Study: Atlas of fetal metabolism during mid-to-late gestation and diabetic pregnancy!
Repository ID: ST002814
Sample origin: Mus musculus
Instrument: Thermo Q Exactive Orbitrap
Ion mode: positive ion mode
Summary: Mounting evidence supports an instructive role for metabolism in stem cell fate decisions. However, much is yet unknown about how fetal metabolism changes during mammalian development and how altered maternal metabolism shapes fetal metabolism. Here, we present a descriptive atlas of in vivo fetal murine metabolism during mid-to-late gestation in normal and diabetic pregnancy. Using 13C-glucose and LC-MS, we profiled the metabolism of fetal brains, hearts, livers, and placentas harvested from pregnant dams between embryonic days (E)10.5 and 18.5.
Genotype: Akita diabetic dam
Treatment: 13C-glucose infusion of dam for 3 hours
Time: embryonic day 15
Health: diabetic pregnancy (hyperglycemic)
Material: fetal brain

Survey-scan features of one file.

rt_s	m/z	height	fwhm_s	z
743	340.1891	2.6e4	33	-
743	262.0500	2.2e4	30	-
743	185.0764	2.0e4	43	-
743	158.0960	1.4e4	63	-
743	74.0236	1.2e4	52	-
743	130.0463	1.2e4	23	-
743	299.3048	8.7e3	58	-
746	147.1315	2.3e5	13	1
746	147.1064	2.2e5	23	-
746	147.1612	2.1e5	20	1
746	148.1097	2.1e5	30	1
746	191.1023	1.8e5	23	1
746	212.0150	1.2e5	36	1
746	84.0813	1.1e5	23	-
746	212.1788	1.1e5	23	-
746	322.0960	8.0e4	17	-
746	322.2332	7.7e4	13	-
746	147.0874	6.9e4	20	-
746	533.1634	6.6e4	20	-
746	147.1204	6.2e4	27	-
746	147.1029	5.9e4	20	-
746	621.4428	4.3e4	20	-
746	147.1260	3.8e4	33	-
746	212.0780	2.8e4	42	-
746	546.1583	2.7e4	20	-
746	129.0173	2.6e4	20	-
746	385.2435	2.6e4	30	-
746	212.1170	2.5e4	80	-
746	84.0439	2.0e4	23	-
746	216.6315	2.0e4	23	-
746	328.0957	1.9e4	13	-
746	225.0897	1.8e4	33	-
746	112.0758	1.8e4	27	-
746	171.1374	1.7e4	34	-
746	166.0494	1.7e4	36	-
746	260.1712	1.5e4	13	-
746	176.0336	1.4e4	13	-
746	157.0858	1.2e4	30	-
746	129.0658	1.1e4	201	-
746	636.2543	1.1e4	16	-
746	213.1316	1.0e4	13	-
746	262.1431	1.0e4	436	-
746	638.2445	9.9e3	13	-
746	186.1121	9.3e3	484	-
746	118.1203	8.5e3	140	-
750	789.2501	2.4e5	16	1
750	276.0707	1.5e5	20	1
750	367.1338	1.5e5	20	1
750	492.1819	1.3e5	17	1
750	212.0121	1.2e5	49	1
750	194.0444	1.1e5	20	-
750	286.0551	9.6e4	20	-
750	326.0894	9.1e4	20	-
750	353.1183	9.1e4	20	-
750	986.1957	7.9e4	13	1
750	681.1000	7.2e4	17	1
750	258.0603	7.0e4	20	-
750	679.2688	5.6e4	20	1
750	73.9025	5.0e4	17	-
750	811.2273	4.4e4	20	1
750	147.1007	4.3e4	27	-
750	472.1945	3.9e4	17	1
750	492.1390	3.9e4	27	-
750	327.0927	3.7e4	17	-
750	981.2415	3.5e4	13	-
750	710.0760	3.4e4	29	-
750	147.1397	3.0e4	26	-
750	212.0748	2.8e4	46	-
750	348.0714	2.7e4	26	-
750	80.5183	2.7e4	20	-
750	643.1449	2.6e4	17	-
750	240.0496	2.4e4	20	-
750	813.2090	2.1e4	17	-
750	73.3519	1.8e4	13	-
750	128.0706	1.8e4	49	-
750	186.1234	1.7e4	59	-
750	117.1023	1.6e4	29	-
750	87.0072	1.6e4	13	-
750	827.1965	1.5e4	13	-
750	439.2100	1.2e4	23	-
750	226.1072	1.1e4	61	-
750	111.0068	1.1e4	13	-
750	330.2014	1.1e4	104	-
750	202.1437	9.4e3	34	-
750	370.2325	9.1e3	111	-
750	170.1286	9.1e3	145	-
750	154.0861	9.0e3	125	-
750	392.2864	8.8e3	188	-
750	421.3205	8.6e3	27	-
750	139.1116	8.4e3	54	-
750	447.3457	7.4e3	471	-
753	147.1592	2.3e5	16	1
753	147.0926	2.1e5	33	1
753	212.1753	1.3e5	13	-
753	322.2275	7.4e4	20	-
753	213.0938	7.1e4	16	-
753	212.0554	7.0e4	20	-
753	687.1092	7.0e4	26	1
753	571.1193	4.6e4	23	-
753	401.0491	3.3e4	29	-
